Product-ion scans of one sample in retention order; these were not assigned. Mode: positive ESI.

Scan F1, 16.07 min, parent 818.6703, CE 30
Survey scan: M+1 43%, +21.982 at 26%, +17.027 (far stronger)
162.870:18 184.073:81 268.264:45 474.548:20 551.450:24 638.612:100

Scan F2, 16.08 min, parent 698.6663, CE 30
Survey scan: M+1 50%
76.204:88 97.399:90 276.624:86 408.596:100 682.943:96

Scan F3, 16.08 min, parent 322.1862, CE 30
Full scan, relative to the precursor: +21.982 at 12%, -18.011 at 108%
51.871:99 55.744:94 77.713:96 117.536:91 131.086:100 138.706:76 141.365:89 145.349:78 149.346:75 153.660:85 155.441:95

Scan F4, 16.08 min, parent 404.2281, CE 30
74.097:36 88.112:100 103.939:36 136.101:32 243.271:38 244.817:33

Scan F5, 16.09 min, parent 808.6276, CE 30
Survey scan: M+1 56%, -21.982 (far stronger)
140.068:1 184.073:2 185.077:1 186.079:1 470.310:1 808.627:100

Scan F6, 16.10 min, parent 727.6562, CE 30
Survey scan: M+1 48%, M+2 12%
202.785:85 217.168:83 238.924:83 652.083:100

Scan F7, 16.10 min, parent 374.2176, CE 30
59.060:49 64.037:52 88.112:100 89.947:48 190.139:43

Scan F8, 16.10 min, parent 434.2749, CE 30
57.070:88 59.060:100 71.086:77 82.904:60 88.112:82 97.101:88 111.116:83

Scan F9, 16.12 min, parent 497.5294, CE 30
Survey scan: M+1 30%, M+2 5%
71.086:84 97.101:100 216.105:54 240.831:59

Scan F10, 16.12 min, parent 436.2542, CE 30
92.889:8 126.973:9 149.023:100 167.034:24

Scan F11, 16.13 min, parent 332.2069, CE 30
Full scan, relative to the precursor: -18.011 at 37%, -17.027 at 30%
85.015:73 98.899:76 150.894:77 169.086:100 326.982:80

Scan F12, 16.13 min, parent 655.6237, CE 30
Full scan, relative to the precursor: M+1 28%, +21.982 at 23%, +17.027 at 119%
76.381:86 80.897:90 84.810:95 128.808:86 137.443:93 144.517:100 170.263:91 222.052:83 265.459:81 294.078:91

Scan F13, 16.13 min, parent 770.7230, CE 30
102.127:6 238.253:18 239.256:14 250.253:100 251.256:93 252.260:24 268.263:7 269.266:7 578.574:7 589.573:10 590.578:32 591.590:5 592.596:11 608.588:6

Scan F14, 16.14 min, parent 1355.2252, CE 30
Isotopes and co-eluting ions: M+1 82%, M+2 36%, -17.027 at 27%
167.794:33 173.081:100 323.306:33 648.625:33 882.224:35 994.393:34 1322.251:35

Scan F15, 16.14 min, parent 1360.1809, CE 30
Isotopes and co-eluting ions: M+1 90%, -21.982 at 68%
148.471:6 263.652:7 691.584:100

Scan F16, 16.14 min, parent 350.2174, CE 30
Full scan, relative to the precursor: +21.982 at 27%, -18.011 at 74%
53.314:97 93.208:82 147.382:100 334.884:89

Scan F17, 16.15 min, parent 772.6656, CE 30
86.096:3 184.073:100 631.565:5

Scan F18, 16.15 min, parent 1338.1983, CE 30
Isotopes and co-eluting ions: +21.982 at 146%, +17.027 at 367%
170.060:100 173.082:97 181.055:96 189.929:87

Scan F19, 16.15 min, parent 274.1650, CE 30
211.133:67 221.116:59 239.127:100

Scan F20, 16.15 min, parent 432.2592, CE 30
88.112:100 113.060:34 358.416:29 367.190:29

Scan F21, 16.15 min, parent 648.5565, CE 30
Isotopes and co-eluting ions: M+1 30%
95.085:66 184.075:53 213.978:52 327.290:100 335.258:72 353.304:93 375.122:64

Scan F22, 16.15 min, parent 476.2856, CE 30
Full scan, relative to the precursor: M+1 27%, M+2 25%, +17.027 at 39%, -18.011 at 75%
59.060:85 88.111:100 240.236:82 412.321:71

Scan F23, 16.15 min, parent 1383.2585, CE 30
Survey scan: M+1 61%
423.400:94 613.322:92 882.013:86 1181.158:92 1192.109:100

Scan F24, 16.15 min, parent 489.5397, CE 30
59.060:100 80.928:55 88.112:67 358.896:48 459.457:46

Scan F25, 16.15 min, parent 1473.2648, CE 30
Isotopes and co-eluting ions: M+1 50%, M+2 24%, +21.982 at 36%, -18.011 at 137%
184.074:100 219.260:42 325.274:67 596.684:33 615.572:95 616.577:81 1335.257:36

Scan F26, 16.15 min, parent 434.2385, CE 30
55.911:32 59.060:36 88.112:100 180.835:36

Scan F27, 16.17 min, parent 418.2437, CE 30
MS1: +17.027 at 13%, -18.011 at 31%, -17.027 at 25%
88.112:100 113.697:27

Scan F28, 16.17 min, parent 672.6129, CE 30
89.060:100 113.060:56 128.003:32 133.086:89 315.914:29 351.060:38 586.135:33

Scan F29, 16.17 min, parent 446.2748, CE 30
59.060:48 88.112:100 102.127:56 117.141:28 189.242:32 212.796:31

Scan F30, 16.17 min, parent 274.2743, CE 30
83.094:12 221.117:11 239.127:19 274.274:100

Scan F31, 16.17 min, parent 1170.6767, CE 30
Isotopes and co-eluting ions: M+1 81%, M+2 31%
133.065:97 159.120:83 296.869:53 350.170:52 394.110:59 407.123:89 475.181:59 613.306:100 614.298:69

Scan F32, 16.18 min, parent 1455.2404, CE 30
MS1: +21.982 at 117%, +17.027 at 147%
184.073:83 515.816:88 695.513:100 974.266:91 1260.278:96 1369.339:78

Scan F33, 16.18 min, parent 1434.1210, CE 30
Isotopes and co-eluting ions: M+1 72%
184.075:18 325.273:98 326.277:47 577.556:100 1221.501:14

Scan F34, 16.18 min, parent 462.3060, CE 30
78.813:57 88.112:100 102.128:56 125.263:49 318.456:60

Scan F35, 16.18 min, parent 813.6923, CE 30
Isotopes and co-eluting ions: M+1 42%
86.096:3 112.920:2 179.141:2 184.073:100 185.076:6 191.241:2 411.261:3

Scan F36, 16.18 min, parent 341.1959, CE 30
88.113:100 134.130:85 158.019:97 287.242:94

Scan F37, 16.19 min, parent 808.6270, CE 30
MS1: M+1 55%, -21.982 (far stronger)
133.922:1 184.074:5 232.074:1 374.326:1 577.025:1 808.627:100

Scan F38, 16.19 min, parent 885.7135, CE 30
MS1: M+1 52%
113.060:50 117.993:33 162.040:100 184.073:49 241.290:36 295.685:39 703.564:56 836.002:32

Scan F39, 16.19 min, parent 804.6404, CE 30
86.096:3 184.073:100 185.077:11

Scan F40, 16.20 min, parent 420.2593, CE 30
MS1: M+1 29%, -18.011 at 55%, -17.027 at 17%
51.753:96 63.864:100 196.383:91 320.107:100

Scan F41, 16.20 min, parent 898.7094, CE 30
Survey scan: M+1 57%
184.075:100 185.237:47

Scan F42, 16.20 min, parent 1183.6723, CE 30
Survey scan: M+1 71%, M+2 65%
191.506:94 237.533:95 305.363:98 900.564:100

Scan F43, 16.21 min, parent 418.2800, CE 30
59.060:39 88.112:100 187.722:35 266.839:28

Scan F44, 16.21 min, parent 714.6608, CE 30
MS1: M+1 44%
82.071:34 113.060:100 250.253:62 251.256:67 323.825:36 535.186:37 573.585:50 584.606:37

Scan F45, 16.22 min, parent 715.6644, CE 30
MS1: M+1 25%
81.070:4 83.086:4 95.085:5 97.101:4 107.086:2 109.101:3 121.101:4 135.117:4 233.227:3 294.317:7 307.300:3 325.274:100 392.293:18

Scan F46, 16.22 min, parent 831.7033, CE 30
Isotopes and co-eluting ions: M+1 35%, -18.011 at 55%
101.113:20 184.073:100 250.254:36 561.724:21 577.551:35 588.576:26 675.249:24

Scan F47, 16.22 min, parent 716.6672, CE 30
81.070:4 83.085:4 95.086:5 97.101:4 109.101:3 111.116:2 121.101:5 135.117:4 149.132:3 294.316:8 307.299:4 325.274:100 326.277:10 392.293:17

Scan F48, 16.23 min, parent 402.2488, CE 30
51.701:30 59.789:25 62.684:30 88.112:100 99.289:27 102.127:73 229.009:31

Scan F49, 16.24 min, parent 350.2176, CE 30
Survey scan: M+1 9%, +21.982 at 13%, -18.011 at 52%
53.600:91 58.800:100 60.150:91 61.174:90 73.045:85 73.184:82 112.193:94 118.577:92 127.573:90 162.656:96 222.700:94

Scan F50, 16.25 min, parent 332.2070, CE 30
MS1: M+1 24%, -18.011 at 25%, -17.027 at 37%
52.272:89 65.782:76 71.928:77 81.233:89 88.112:100 109.706:76 135.747:84 178.229:87 263.440:94

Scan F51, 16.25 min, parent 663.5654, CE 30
342.311:2 343.313:3 383.143:5 439.204:25 440.207:2 495.266:100 496.269:15 551.329:54 551.433:4 552.334:11 607.392:23 608.400:4

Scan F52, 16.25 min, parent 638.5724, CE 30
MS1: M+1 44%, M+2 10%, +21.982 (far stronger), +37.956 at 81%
75.079:80 102.128:84 257.949:96 381.297:100 623.592:82

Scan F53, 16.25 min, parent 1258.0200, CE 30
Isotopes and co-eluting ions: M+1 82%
192.202:34 367.072:32 665.518:100 703.070:30

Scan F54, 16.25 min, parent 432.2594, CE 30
88.112:100 102.128:19 111.303:13 408.223:14

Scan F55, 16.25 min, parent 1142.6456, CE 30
119.086:100 131.151:71 182.835:67 255.921:77 280.125:63 558.091:71

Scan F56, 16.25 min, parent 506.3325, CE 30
62.024:22 88.112:100 92.068:22 99.044:28

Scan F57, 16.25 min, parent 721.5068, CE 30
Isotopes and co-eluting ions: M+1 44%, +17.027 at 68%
134.773:100 146.875:88 178.936:85 191.437:100 658.005:96

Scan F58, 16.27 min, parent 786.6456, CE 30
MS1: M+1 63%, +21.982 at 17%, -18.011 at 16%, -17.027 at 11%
128.137:5 184.073:100 238.255:11 250.253:59 268.264:7 374.293:5 426.344:5 588.576:12 590.591:6 645.576:6 662.707:5

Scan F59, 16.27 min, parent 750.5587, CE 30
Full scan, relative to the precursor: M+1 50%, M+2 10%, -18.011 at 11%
87.538:2 88.112:100 392.707:3

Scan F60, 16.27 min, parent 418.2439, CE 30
56.422:31 88.112:100 164.684:27

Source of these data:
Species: Caenorhabditis elegans
Acquired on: Thermo Orbitrap ID-X Tribrid
Sample: material: whole worms (day 1 adults); method: positive mode lipidomics, C18; medium: NGM plates with OP50, 51 mM NaCl; genotype: osm-8(dr170) ptr-23(dr180) double mutant; time: day 1 adult; chromatography: Reversed phase; Thermo Accucore Vanquish C18+ UHPLC (100 x 2.1mm, 1.5um)
Study: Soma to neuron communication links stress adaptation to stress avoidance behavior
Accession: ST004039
